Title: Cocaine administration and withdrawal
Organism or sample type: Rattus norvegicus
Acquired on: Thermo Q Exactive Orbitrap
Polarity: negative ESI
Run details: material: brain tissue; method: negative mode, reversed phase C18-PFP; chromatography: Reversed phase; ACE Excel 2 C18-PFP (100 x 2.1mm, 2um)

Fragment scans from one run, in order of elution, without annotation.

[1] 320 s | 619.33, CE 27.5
> 223.00 4
> 241.02 34
> 259.26 7
> 260.16 2
> 303.25 100
> 304.30 20
> 315.06 53
> 316.11 4
> 333.11 2
> 439.17 70
> 440.24 14

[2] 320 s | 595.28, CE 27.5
> 223.01 3
> 240.98 38
> 279.20 100
> 280.36 18
> 315.01 47
> 415.24 74
> 416.37 7

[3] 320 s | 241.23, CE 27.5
> 223.15 11
> 224.22 3
> 241.16 100

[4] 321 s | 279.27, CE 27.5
> 243.18 3
> 259.27 5
> 261.17 100
> 262.29 13
> 279.37 4

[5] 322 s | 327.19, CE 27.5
> 191.20 8
> 229.12 2
> 283.23 100

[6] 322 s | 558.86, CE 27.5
> 280.00 5
> 302.49 4
> 329.40 38
> 330.35 14
> 379.16 13
> 423.68 15
> 427.48 100
> 428.51 3
> 443.36 6
> 447.34 6
> 458.40 10
> 513.50 10
> 523.57 2
> 530.58 12
> 540.72 32
> 557.31 20

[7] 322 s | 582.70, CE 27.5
> 279.23 100
> 564.23 3

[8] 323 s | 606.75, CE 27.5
> 259.32 13
> 279.22 60
> 280.26 4
> 303.23 100
> 304.31 11

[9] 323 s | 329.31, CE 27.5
> 231.22 8
> 251.28 3
> 285.23 100
> 311.27 5

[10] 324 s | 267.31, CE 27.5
> 210.16 4
> 231.17 5
> 235.16 3
> 249.22 69
> 250.36 15
> 267.26 100

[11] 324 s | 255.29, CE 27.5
> 237.28 12
> 255.31 100

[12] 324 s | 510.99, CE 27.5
> 153.06 7
> 227.00 9
> 281.30 54
> 282.25 100
> 283.30 18
> 326.68 3
> 341.35 2
> 417.42 5
> 423.42 2
> 431.18 3
> 464.49 7
> 479.24 2
> 483.30 4
> 496.19 5
> 509.47 5

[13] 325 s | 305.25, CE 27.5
> 207.19 5
> 261.15 100
> 262.24 3
> 285.12 4
> 287.24 33
> 288.35 8
> 303.13 4

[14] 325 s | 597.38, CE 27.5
> 223.01 4
> 241.00 37
> 281.18 100
> 282.35 19
> 314.98 45
> 316.17 4
> 417.26 66
> 418.24 13

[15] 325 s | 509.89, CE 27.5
> 152.91 3
> 227.04 4
> 281.20 100
> 282.35 4
> 417.34 5

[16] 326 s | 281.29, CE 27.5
> 83.19 2
> 95.09 3
> 122.83 3
> 261.20 7
> 263.34 87
> 264.15 20
> 281.27 100

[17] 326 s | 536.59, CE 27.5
> 153.07 3
> 181.09 3
> 207.18 13
> 208.06 4
> 225.13 3
> 256.73 5
> 264.92 2
> 281.38 14
> 282.39 4
> 283.32 2
> 293.29 11
> 308.29 3
> 310.32 38
> 311.49 61
> 312.44 3
> 336.30 79
> 337.39 12
> 352.28 18
> 354.25 3
> 365.47 2
> 435.29 16
> 436.20 3
> 449.36 2
> 488.57 8
> 489.57 4
> 492.53 3
> 504.60 50
> 506.44 100
> 507.57 13
> 518.41 3
> 519.45 4
> 522.49 2
> 536.51 2

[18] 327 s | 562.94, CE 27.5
> 169.18 7
> 256.18 15
> 279.40 13
> 280.08 39
> 283.19 16
> 297.45 22
> 323.30 6
> 325.38 24
> 364.42 25
> 391.14 19
> 417.12 14
> 421.97 14
> 429.56 51
> 430.38 8
> 431.20 9
> 473.98 17
> 491.47 12
> 506.28 44
> 514.53 23
> 519.52 35
> 531.68 7
> 532.38 32
> 533.57 7
> 534.37 17
> 535.29 6
> 536.48 73
> 544.74 30
> 545.49 51
> 549.30 100

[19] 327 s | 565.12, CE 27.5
> 281.39 100
> 282.33 57

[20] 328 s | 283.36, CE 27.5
> 111.09 3
> 236.18 2
> 262.28 3
> 264.25 100
> 265.31 8
> 283.32 38

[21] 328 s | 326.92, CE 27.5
> 182.97 29
> 184.00 35
> 185.06 23
> 189.12 3
> 191.13 12
> 197.88 3
> 212.05 3
> 229.02 3
> 249.08 4
> 262.26 12
> 266.19 2
> 271.05 3
> 281.22 72
> 282.24 5
> 283.24 100
> 291.05 2
> 295.23 2
> 299.28 3
> 308.52 5
> 309.29 20
> 310.40 5
> 327.24 6

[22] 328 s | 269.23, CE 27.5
> 251.23 29
> 252.17 5
> 269.22 100

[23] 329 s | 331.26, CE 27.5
> 233.22 18
> 234.16 2
> 287.30 100
> 288.24 13
> 295.24 3
> 313.25 42
> 314.35 9

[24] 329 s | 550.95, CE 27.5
> 205.72 9
> 247.22 28
> 254.40 12
> 255.37 36
> 269.42 9
> 270.17 14
> 281.06 100
> 282.48 10
> 286.29 14
> 287.42 5
> 297.51 6
> 311.89 12
> 325.35 9
> 326.54 11
> 367.35 34
> 375.36 38
> 419.35 17
> 435.31 6
> 451.27 17
> 462.84 20
> 463.47 22
> 471.29 5
> 474.39 10
> 477.21 11
> 478.64 99
> 479.51 84
> 493.02 5
> 494.98 8
> 503.55 15
> 505.85 45
> 518.61 10
> 521.94 11
> 530.32 6
> 532.16 37
> 535.20 7
> 550.64 22

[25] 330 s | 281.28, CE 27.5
> 111.00 9
> 113.10 2
> 195.18 2
> 246.46 2
> 261.28 7
> 263.26 100
> 264.33 11
> 281.29 82

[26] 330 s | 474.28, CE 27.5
> 214.03 2
> 277.17 100
> 278.24 3

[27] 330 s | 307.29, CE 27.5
> 123.18 4
> 195.20 2
> 196.13 3
> 197.19 2
> 224.28 3
> 234.94 2
> 271.36 7
> 289.22 100
> 290.27 23

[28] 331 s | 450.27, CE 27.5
> 253.19 100
> 254.27 13

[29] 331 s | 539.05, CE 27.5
> 181.17 2
> 207.24 10
> 208.25 6
> 242.46 3
> 293.35 4
> 294.35 6
> 308.25 2
> 310.34 22
> 311.42 52
> 312.28 33
> 313.36 2
> 336.31 28
> 337.48 50
> 338.48 6
> 352.30 7
> 353.37 11
> 405.49 7
> 489.55 16
> 490.53 4
> 495.41 2
> 505.49 28
> 506.47 11
> 507.56 100
> 508.47 16
> 519.49 9

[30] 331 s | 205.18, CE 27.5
> 189.11 5
> 190.12 1
> 205.12 100

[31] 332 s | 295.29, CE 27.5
> 177.13 6
> 225.41 3
> 237.07 4
> 253.27 4
> 275.12 3
> 277.35 100
> 278.40 13
> 280.88 3
> 295.36 25

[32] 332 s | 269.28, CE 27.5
> 197.19 2
> 225.28 1
> 240.10 2
> 251.13 24
> 252.31 3
> 269.28 100

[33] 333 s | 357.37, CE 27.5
> 259.36 11
> 279.21 9
> 313.29 100
> 314.36 12
> 339.29 9
> 340.24 3

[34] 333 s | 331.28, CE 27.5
> 313.31 100
> 314.26 23
> 331.32 5

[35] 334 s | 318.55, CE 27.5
> 291.50 3
> 297.31 9
> 298.46 100
> 299.61 34
> 318.65 12

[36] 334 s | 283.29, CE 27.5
> 163.20 4
> 173.94 3
> 187.27 2
> 265.27 62
> 266.45 9
> 283.25 100

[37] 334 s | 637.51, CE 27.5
> 295.30 13
> 296.31 4
> 317.53 34
> 318.50 100
> 319.58 4
> 418.57 3
> 505.38 26
> 506.53 9

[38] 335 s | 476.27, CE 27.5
> 279.27 100
> 280.30 12

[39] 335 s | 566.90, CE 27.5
> 196.15 10
> 205.07 5
> 240.33 20
> 253.39 27
> 259.65 87
> 284.30 25
> 299.56 54
> 300.37 12
> 312.70 27
> 327.46 16
> 330.99 13
> 348.31 18
> 354.71 10
> 382.22 7
> 418.98 16
> 433.67 20
> 471.33 11
> 492.59 29
> 494.40 22
> 495.48 100
> 497.24 23
> 498.09 9
> 504.88 35
> 522.75 71
> 535.28 20
> 547.82 7
> 548.64 20
> 549.63 60
> 552.47 10
> 566.59 100

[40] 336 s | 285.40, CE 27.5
> 266.28 100
> 267.32 3
> 285.31 16
